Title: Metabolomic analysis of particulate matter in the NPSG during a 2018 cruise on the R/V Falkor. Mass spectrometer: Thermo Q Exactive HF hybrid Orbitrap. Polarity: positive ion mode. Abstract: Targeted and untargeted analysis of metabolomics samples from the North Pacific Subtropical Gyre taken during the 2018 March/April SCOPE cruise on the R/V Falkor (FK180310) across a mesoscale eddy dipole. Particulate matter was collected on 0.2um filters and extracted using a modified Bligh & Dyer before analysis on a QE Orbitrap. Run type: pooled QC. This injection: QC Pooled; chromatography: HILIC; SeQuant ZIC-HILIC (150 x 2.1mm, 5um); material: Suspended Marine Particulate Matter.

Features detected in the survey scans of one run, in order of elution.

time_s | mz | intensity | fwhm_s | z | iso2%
593 | 291.069 | 5.8e4 | 5 | - | -
593 | 332.170 | 5.8e4 | 35 | - | -
593 | 245.139 | 5.3e4 | 16 | - | -
593 | 357.099 | 5.1e4 | 8 | - | -
593 | 278.212 | 4.8e4 | 36 | - | -
594 | 290.160 | 2.3e5 | 434 | - | -
594 | 286.113 | 2.2e5 | 16 | - | -
594 | 123.117 | 1.7e5 | 525 | - | -
594 | 362.218 | 1.7e5 | 216 | - | -
594 | 155.070 | 1.6e5 | 220 | - | -
594 | 199.097 | 1.4e5 | 303 | - | -
594 | 364.233 | 1.4e5 | 122 | - | -
594 | 260.150 | 1.2e5 | 435 | - | -
594 | 202.108 | 9.7e4 | 38 | - | -
594 | 171.076 | 8.2e4 | 17 | - | -
594 | 210.072 | 7.8e4 | 14 | - | -
594 | 374.218 | 7.2e4 | 169 | - | -
594 | 163.112 | 6.9e4 | 205 | - | -
594 | 316.176 | 6.9e4 | 134 | - | -
594 | 266.160 | 6.5e4 | 81 | - | -
594 | 142.002 | 6.3e4 | 176 | - | -
594 | 390.212 | 5.8e4 | 102 | - | -
594 | 60.058 | 5.5e4 | 5 | - | -
594 | 117.103 | 5.3e4 | 62 | - | -
594 | 119.069 | 5.2e4 | 23 | - | -
594 | 244.118 | 4.7e4 | 5 | - | -
595 | 193.122 | 1.5e5 | 122 | - | -
595 | 207.073 | 9.4e4 | 147 | - | -
595 | 95.050 | 8.3e4 | 18 | - | -
595 | 332.083 | 8.1e4 | 13 | - | -
595 | 306.155 | 7.9e4 | 212 | - | -
595 | 297.170 | 5.5e4 | 84 | - | -
595 | 130.967 | 5.5e4 | 17 | - | -
595 | 378.249 | 5.2e4 | 46 | - | -
596 | 91.055 | 2.5e5 | 543 | - | -
596 | 272.970 | 2.3e5 | 4 | - | -
596 | 165.091 | 1.8e5 | 311 | - | -
596 | 320.207 | 1.7e5 | 216 | - | -
596 | 138.055 | 1.6e5 | 5 | - | -
596 | 119.086 | 1.4e5 | 323 | - | -
596 | 151.112 | 1.2e5 | 276 | - | -
596 | 140.082 | 1.1e5 | 25 | - | -
596 | 113.071 | 1.1e5 | 13 | - | -
596 | 169.134 | 9.8e4 | 219 | - | -
596 | 98.061 | 9.7e4 | 85 | - | -
596 | 242.139 | 8.9e4 | 114 | - | -
596 | 166.098 | 8.8e4 | 60 | - | -
596 | 225.208 | 8.7e4 | 232 | - | -
596 | 96.081 | 8.6e4 | 140 | - | -
596 | 219.989 | 7.3e4 | 30 | - | -
596 | 153.102 | 6.7e4 | 29 | - | -
596 | 253.180 | 6.1e4 | 84 | - | -
596 | 147.113 | 5.6e4 | 12 | - | -
596 | 360.238 | 5.3e4 | 31 | - | -
596 | 240.123 | 4.4e4 | 9 | - | -
596 | 172.097 | 7.9e4 | 101 | - | -
596 | 290.269 | 5.1e4 | 25 | - | -
597 | 217.107 | 1.0e5 | 211 | - | -
597 | 232.155 | 8.3e4 | 174 | - | -
597 | 352.197 | 8.0e4 | 112 | - | -
597 | 143.070 | 5.9e4 | 72 | - | -
597 | 313.164 | 5.3e4 | 22 | - | -
597 | 85.029 | 4.6e4 | 20 | - | -
598 | 318.191 | 2.3e5 | 224 | - | -
598 | 248.149 | 2.1e5 | 234 | - | -
598 | 204.123 | 1.9e5 | 46 | - | -
598 | 234.134 | 1.8e5 | 198 | - | -
598 | 131.118 | 1.8e5 | 127 | - | -
598 | 185.081 | 1.4e5 | 146 | - | -
598 | 181.086 | 1.4e5 | 122 | - | -
598 | 225.112 | 1.2e5 | 306 | - | -
598 | 186.113 | 1.1e5 | 213 | - | -
598 | 269.138 | 8.9e4 | 124 | - | -
598 | 282.119 | 8.3e4 | 15 | - | -
598 | 406.244 | 8.2e4 | 120 | - | -
598 | 223.987 | 8.1e4 | 207 | - | -
598 | 334.223 | 7.2e4 | 106 | - | -
598 | 83.050 | 5.4e4 | 26 | - | -
598 | 259.118 | 4.7e4 | 41 | - | -
598 | 330.191 | 4.3e4 | 16 | - | -
599 | 120.973 | 2.4e5 | 4 | - | -
599 | 73.077 | 2.3e5 | 5 | - | -
599 | 163.033 | 2.3e5 | 36 | - | -
599 | 141.091 | 2.1e5 | 539 | - | -
599 | 146.081 | 1.4e5 | 145 | - | -
599 | 187.097 | 9.9e4 | 117 | - | -
599 | 271.154 | 9.3e4 | 114 | - | -
599 | 302.196 | 9.3e4 | 124 | - | -
599 | 199.133 | 6.8e4 | 184 | - | -
599 | 97.040 | 6.1e4 | 212 | - | -
599 | 228.160 | 6.0e4 | 86 | - | -
599 | 225.149 | 5.2e4 | 14 | - | -
600 | 127.076 | 1.8e5 | 570 | - | -
600 | 197.117 | 1.6e5 | 521 | - | -
600 | 366.213 | 7.0e4 | 105 | - | -
600 | 165.128 | 6.6e4 | 164 | - | -
600 | 394.244 | 6.6e4 | 209 | - | -
600 | 273.170 | 6.2e4 | 34 | - | -
600 | 133.061 | 5.5e4 | 10 | - | -
600 | 346.186 | 5.4e4 | 40 | - | -
600 | 272.186 | 5.0e4 | 35 | - | -
600 | 244.191 | 4.9e4 | 24 | - | -
601 | 125.060 | 1.9e5 | 531 | - | -
601 | 246.170 | 1.5e5 | 228 | - | -
601 | 294.155 | 5.5e4 | 72 | - | -
601 | 207.102 | 5.3e4 | 24 | - | -
601 | 179.143 | 5.2e4 | 51 | - | -
601 | 327.180 | 5.0e4 | 22 | - | -
602 | 304.176 | 1.5e5 | 229 | - | -
602 | 107.086 | 1.5e5 | 547 | - | -
602 | 93.070 | 1.3e5 | 517 | - | -
602 | 377.133 | 1.2e5 | 10 | - | -
602 | 246.134 | 7.6e4 | 107 | - | -
602 | 113.096 | 5.8e4 | 55 | - | -
602 | 149.133 | 5.4e4 | 20 | - | -
602 | 438.270 | 4.5e4 | 7 | - | -
602 | 275.149 | 4.5e4 | 9 | - | -
603 | 179.107 | 2.3e5 | 353 | - | -
603 | 216.123 | 1.1e5 | 23 | - | -
603 | 352.233 | 8.0e4 | 75 | - | -
603 | 173.081 | 6.7e4 | 87 | - | -
603 | 377.146 | 6.4e4 | 10 | - | -
603 | 218.103 | 5.7e4 | 77 | - | -
603 | 365.093 | 5.6e4 | 6 | - | -
604 | 229.144 | 1.3e5 | 224 | - | -
604 | 255.159 | 1.0e5 | 291 | - | -
604 | 390.249 | 5.2e4 | 36 | - | -
605 | 360.150 | 1.6e5 | 11 | - | -
605 | 168.044 | 1.6e5 | 202 | - | -
605 | 324.202 | 1.2e5 | 212 | - | -
605 | 290.196 | 9.5e4 | 142 | - | -
605 | 258.134 | 9.1e4 | 111 | - | -
605 | 177.128 | 7.5e4 | 307 | - | -
605 | 128.071 | 6.6e4 | 56 | - | -
605 | 325.202 | 6.1e4 | 121 | - | -
605 | 402.249 | 4.0e4 | 9 | - | -
606 | 188.128 | 1.5e5 | 627 | - | -
606 | 376.233 | 1.3e5 | 218 | - | -
606 | 243.123 | 1.3e5 | 302 | - | -
606 | 320.171 | 8.2e4 | 126 | - | -
606 | 420.259 | 7.9e4 | 153 | - | -
606 | 364.197 | 7.9e4 | 193 | - | -
606 | 84.056 | 4.8e4 | 7 | - | -
606 | 167.143 | 4.4e4 | 7 | - | -
606 | 274.165 | 1.2e5 | 180 | - | -
606 | 257.139 | 1.0e5 | 144 | - | -
606 | 273.133 | 8.0e4 | 105 | - | -
606 | 382.244 | 7.3e4 | 121 | - | -
607 | 262.165 | 1.8e5 | 223 | - | -
607 | 138.028 | 1.5e5 | 215 | - | -
607 | 276.144 | 1.5e5 | 146 | - | -
607 | 156.102 | 1.0e5 | 230 | - | -
607 | 408.223 | 8.1e4 | 123 | - | -
607 | 183.138 | 6.2e4 | 194 | - | -
607 | 85.065 | 5.9e4 | 103 | - | -
607 | 272.149 | 5.8e4 | 25 | - | -
607 | 265.144 | 4.2e4 | 5 | - | -
608 | 280.176 | 6.1e4 | 190 | - | -
608 | 224.037 | 4.4e4 | 24 | - | -
609 | 95.050 | 8.2e4 | 6 | - | -
609 | 148.097 | 3.9e4 | 5 | - | -
610 | 112.084 | 5.8e4 | 96 | - | -
610 | 152.082 | 4.9e4 | 19 | - | -
610 | 439.995 | 4.7e4 | 6 | - | -
611 | 173.117 | 5.2e4 | 10 | - | -
611 | 226.144 | 5.1e4 | 6 | - | -
611 | 183.113 | 4.6e4 | 12 | - | -
612 | 86.061 | 1.5e5 | 50 | - | -
612 | 308.171 | 1.2e5 | 215 | - | -
612 | 226.108 | 6.9e4 | 68 | - | -
612 | 138.055 | 4.6e4 | 8 | - | -
613 | 95.049 | 9.3e4 | 4 | - | -
614 | 105.070 | 1.1e5 | 188 | - | -
614 | 87.045 | 8.8e4 | 14 | - | -
614 | 341.196 | 7.5e4 | 148 | - | -
614 | 251.128 | 7.0e4 | 52 | - | -
614 | 227.212 | 5.7e4 | 22 | - | -
614 | 185.154 | 5.6e4 | 26 | - | -
614 | 112.062 | 5.2e4 | 10 | - | -
614 | 244.118 | 4.4e4 | 7 | - | -
614 | 84.081 | 4.1e4 | 11 | - | -
615 | 181.122 | 1.7e5 | 543 | - | -
615 | 116.107 | 1.7e5 | 243 | - | -
615 | 348.202 | 1.3e5 | 155 | - | -
615 | 269.035 | 1.3e5 | 120 | - | -
615 | 182.045 | 9.8e4 | 94 | - | -
615 | 255.123 | 9.7e4 | 181 | - | -
615 | 228.123 | 8.8e4 | 78 | - | -
615 | 301.165 | 8.5e4 | 126 | - | -
615 | 129.091 | 8.4e4 | 147 | - | -
615 | 169.050 | 7.8e4 | 145 | - | -
615 | 239.164 | 6.7e4 | 159 | - | -
615 | 147.117 | 6.4e4 | 81 | - | -
615 | 232.118 | 5.7e4 | 73 | - | -
615 | 172.133 | 5.3e4 | 34 | - | -
615 | 275.149 | 5.0e4 | 9 | - | -
615 | 153.128 | 4.9e4 | 32 | - | -
615 | 228.131 | 4.4e4 | 10 | - | -
615 | 191.107 | 4.4e4 | 10 | - | -
615 | 107.050 | 4.1e4 | 5 | - | -
615 | 278.160 | 2.3e5 | 218 | - | -
615 | 368.228 | 6.2e4 | 77 | - | -
615 | 88.040 | 6.0e4 | 53 | - | -
615 | 231.123 | 5.7e4 | 99 | - | -
615 | 410.239 | 4.5e4 | 10 | - | -
615 | 331.175 | 3.9e4 | 5 | - | -
615 | 219.989 | 3.9e4 | 10 | - | -
616 | 133.101 | 7.6e4 | 341 | - | -
616 | 139.087 | 5.2e4 | 22 | - | -
616 | 243.207 | 4.5e4 | 14 | - | -
616 | 184.105 | 4.4e4 | 15 | - | -
616 | 112.087 | 4.0e4 | 5 | - | -
617 | 225.123 | 6.0e4 | 24 | - | -
617 | 287.149 | 5.6e4 | 35 | - | -
618 | 115.557 | 5.3e4 | 11 | - | -
618 | 222.149 | 4.6e4 | 62 | - | -
618 | 203.092 | 4.1e4 | 12 | - | -
618 | 84.056 | 3.8e4 | 10 | - | -
619 | 171.102 | 2.4e5 | 621 | - | -
619 | 239.139 | 1.9e5 | 220 | - | -
619 | 83.015 | 1.7e5 | 214 | - | -
619 | 167.107 | 1.7e5 | 233 | - | -
619 | 302.160 | 9.4e4 | 187 | - | -
619 | 106.050 | 8.0e4 | 12 | - | -
619 | 95.049 | 7.4e4 | 4 | - | -
619 | 173.993 | 5.3e4 | 46 | - | -
619 | 354.940 | 5.3e4 | 15 | - | -
619 | 207.138 | 4.8e4 | 43 | - | -
620 | 76.040 | 2.1e5 | 13 | - | -
620 | 180.062 | 2.1e5 | 12 | - | -
620 | 239.128 | 1.1e5 | 284 | - | -
620 | 195.102 | 1.1e5 | 135 | - | -
620 | 215.093 | 8.4e4 | 700 | - | -
620 | 135.117 | 7.7e4 | 142 | - | -
620 | 295.191 | 5.2e4 | 39 | - | -
620 | 335.189 | 5.1e4 | 9 | - | -
620 | 243.159 | 4.5e4 | 9 | - | -
620 | 348.238 | 4.1e4 | 10 | - | -
620 | 330.191 | 3.8e4 | 6 | - | -
621 | 184.057 | 4.4e4 | 8 | - | -
622 | 238.052 | 7.6e4 | 14 | - | -
622 | 149.082 | 5.1e4 | 5 | - | -
622 | 112.051 | 4.5e4 | 6 | - | -
622 | 240.123 | 3.7e4 | 9 | - | -
623 | 118.062 | 9.7e4 | 12 | - | -
623 | 290.269 | 4.1e4 | 10 | - | -
624 | 357.099 | 5.2e4 | 36 | - | -
624 | 153.102 | 4.4e4 | 10 | - | -
625 | 175.112 | 4.8e4 | 24 | - | -
625 | 95.546 | 4.8e4 | 12 | - | -
626 | 396.037 | 4.8e4 | 18 | - | -
626 | 149.133 | 4.7e4 | 26 | - | -
626 | 376.197 | 4.4e4 | 9 | - | -
626 | 226.144 | 4.2e4 | 12 | - | -
627 | 171.065 | 1.2e5 | 119 | - | -
627 | 140.107 | 5.6e4 | 102 | - | -
627 | 126.092 | 5.3e4 | 9 | - | -
627 | 167.143 | 4.8e4 | 5 | - | -
627 | 96.089 | 4.1e4 | 9 | - | -
628 | 169.122 | 7.4e4 | 427 | - | -
628 | 160.013 | 4.2e4 | 11 | - | -
628 | 434.239 | 4.0e4 | 16 | - | -
628 | 138.103 | 3.5e4 | 8 | - | -
629 | 283.283 | 3.9e4 | 8 | - | -
630 | 332.170 | 5.9e4 | 23 | - | -
630 | 183.035 | 5.3e4 | 14 | - | -
630 | 450.270 | 4.8e4 | 18 | - | -
630 | 360.238 | 4.6e4 | 25 | - | -
630 | 87.056 | 4.3e4 | 22 | - | -
630 | 173.117 | 4.3e4 | 7 | - | -
630 | 327.180 | 4.1e4 | 18 | - | -
630 | 243.160 | 4.0e4 | 6 | - | -
630 | 244.118 | 3.5e4 | 5 | - | -
631 | 313.164 | 4.9e4 | 36 | - | -
631 | 254.999 | 3.8e4 | 7 | - | -
632 | 138.066 | 3.6e4 | 8 | - | -
633 | 380.228 | 1.7e5 | 214 | - | -
634 | 315.180 | 6.1e4 | 199 | - | -
634 | 175.072 | 5.8e4 | 11 | - | -
634 | 259.008 | 5.8e4 | 58 | - | -
634 | 172.116 | 5.0e4 | 4 | - | -
634 | 295.191 | 4.5e4 | 13 | - | -
634 | 167.062 | 4.3e4 | 7 | - | -
636 | 153.128 | 4.8e4 | 11 | - | -
636 | 179.997 | 4.1e4 | 15 | - | -
637 | 165.064 | 1.6e5 | 68 | - | -
637 | 135.081 | 1.0e5 | 139 | - | -
637 | 299.149 | 6.7e4 | 78 | - | -
637 | 241.155 | 6.3e4 | 171 | - | -
637 | 348.071 | 6.2e4 | 19 | - | -
637 | 283.283 | 4.7e4 | 12 | - | -
637 | 143.107 | 4.7e4 | 21 | - | -
637 | 273.170 | 4.3e4 | 10 | - | -
637 | 128.118 | 4.1e4 | 7 | - | -
638 | 159.077 | 7.9e4 | 15 | - | -
638 | 95.050 | 7.8e4 | 5 | - | -
638 | 197.154 | 7.4e4 | 471 | - | -
638 | 337.205 | 5.1e4 | 19 | - | -
638 | 184.097 | 3.9e4 | 11 | - | -
638 | 438.270 | 3.8e4 | 14 | - | -
639 | 314.998 | 1.5e5 | 212 | - | -
639 | 285.030 | 7.3e4 | 97 | - | -
639 | 60.058 | 6.7e4 | 27 | - | -
639 | 311.185 | 6.5e4 | 269 | - | -
639 | 113.071 | 6.1e4 | 60 | - | -
639 | 149.133 | 5.6e4 | 35 | - | -
639 | 152.082 | 5.4e4 | 41 | - | -
639 | 267.977 | 5.0e4 | 20 | - | -
639 | 219.990 | 5.0e4 | 17 | - | -
639 | 126.092 | 4.5e4 | 20 | - | -
639 | 207.102 | 3.9e4 | 10 | - | -
640 | 125.096 | 2.0e5 | 574 | - | -
640 | 294.191 | 7.5e4 | 82 | - | -
640 | 176.103 | 6.6e4 | 19 | - | -
640 | 332.170 | 5.7e4 | 75 | - | -
640 | 245.139 | 5.4e4 | 139 | - | -
640 | 88.040 | 4.6e4 | 7 | - | -
640 | 119.069 | 4.1e4 | 11 | - | -
641 | 63.064 | 2.0e5 | 117 | - | -
641 | 157.086 | 1.4e5 | 224 | - | -
641 | 304.212 | 5.1e4 | 47 | - | -
641 | 127.112 | 3.8e4 | 6 | - | -
642 | 102.055 | 9.7e4 | 14 | - | -
642 | 220.118 | 5.7e4 | 9 | - | -
642 | 113.097 | 5.0e4 | 7 | - | -
642 | 183.078 | 4.7e4 | 8 | - | -
642 | 289.165 | 4.1e4 | 5 | - | -
643 | 275.149 | 4.3e4 | 21 | - | -
644 | 160.013 | 5.1e4 | 33 | - | -
644 | 185.154 | 4.9e4 | 34 | - | -
645 | 252.083 | 9.3e4 | 15 | - | -
645 | 211.057 | 7.8e4 | 14 | - | -
645 | 350.181 | 7.5e4 | 124 | - | -
645 | 310.186 | 6.0e4 | 36 | - | -
645 | 226.144 | 5.2e4 | 108 | - | -
645 | 287.149 | 4.8e4 | 10 | - | -
645 | 115.123 | 4.7e4 | 14 | - | -
645 | 439.995 | 4.5e4 | 14 | - | -
645 | 179.997 | 4.4e4 | 4 | - | -
645 | 308.207 | 4.2e4 | 19 | - | -
645 | 190.957 | 4.2e4 | 24 | - | -
645 | 183.113 | 4.0e4 | 20 | - | -
646 | 322.186 | 1.8e5 | 215 | - | -
646 | 185.117 | 1.1e5 | 304 | - | -
646 | 213.149 | 1.0e5 | 112 | - | -
646 | 131.070 | 7.9e4 | 223 | - | -
646 | 408.259 | 5.4e4 | 12 | - | -
646 | 137.060 | 5.4e4 | 31 | - | -
646 | 352.981 | 5.4e4 | 137 | - | -
646 | 318.155 | 4.9e4 | 13 | - | -
646 | 166.083 | 4.7e4 | 19 | - | -
646 | 438.999 | 4.6e4 | 9 | - | -
646 | 258.170 | 4.5e4 | 13 | - | -
646 | 159.117 | 4.5e4 | 14 | - | -
646 | 139.087 | 4.1e4 | 14 | - | -
646 | 404.265 | 4.0e4 | 16 | - | -
647 | 233.915 | 1.7e5 | 286 | - | -
647 | 314.002 | 1.5e5 | 209 | - | -
647 | 183.036 | 6.4e4 | 17 | - | -
647 | 418.244 | 5.8e4 | 20 | - | -
647 | 225.149 | 5.4e4 | 120 | - | -
647 | 285.133 | 5.0e4 | 24 | - | -
647 | 112.051 | 4.8e4 | 11 | - | -
647 | 244.191 | 4.7e4 | 28 | - | -
647 | 122.105 | 4.6e4 | 5 | - | -
648 | 300.181 | 4.6e4 | 26 | - | -
649 | 105.954 | 3.6e4 | 6 | - | -
650 | 396.037 | 4.9e4 | 60 | - | -
651 | 143.067 | 8.6e4 | 105 | - | -
651 | 95.050 | 7.2e4 | 24 | - | -
651 | 113.096 | 4.8e4 | 66 | - | -
651 | 259.008 | 4.5e4 | 20 | - | -
652 | 251.128 | 5.5e4 | 39 | - | -
652 | 294.155 | 4.6e4 | 8 | - | -
653 | 158.015 | 1.4e5 | 212 | - | -
653 | 278.212 | 4.9e4 | 14 | - | -
653 | 285.145 | 3.8e4 | 5 | - | -
654 | 218.103 | 4.7e4 | 15 | - | -
654 | 434.239 | 4.7e4 | 29 | - | -
654 | 153.128 | 4.6e4 | 15 | - | -
654 | 295.191 | 4.5e4 | 26 | - | -
654 | 251.164 | 5.5e4 | 19 | - | -
654 | 220.118 | 4.9e4 | 18 | - | -
654 | 209.154 | 4.8e4 | 23 | - | -
654 | 267.977 | 4.4e4 | 49 | - | -
655 | 198.040 | 2.1e5 | 98 | - | -
655 | 215.128 | 1.4e5 | 231 | - | -
655 | 143.011 | 1.3e5 | 215 | - | -
655 | 270.012 | 8.8e4 | 158 | - | -
655 | 313.144 | 5.5e4 | 65 | - | -
655 | 259.118 | 5.4e4 | 19 | - | -
655 | 225.123 | 5.2e4 | 132 | - | -
655 | 346.186 | 4.8e4 | 9 | - | -
655 | 224.037 | 4.5e4 | 12 | - | -
655 | 448.254 | 4.0e4 | 14 | - | -
656 | 181.048 | 7.7e4 | 115 | - | -
656 | 191.107 | 4.5e4 | 34 | - | -
657 | 378.249 | 3.9e4 | 11 | - | -
657 | 184.097 | 3.6e4 | 7 | - | -
658 | 153.102 | 4.5e4 | 26 | - | -
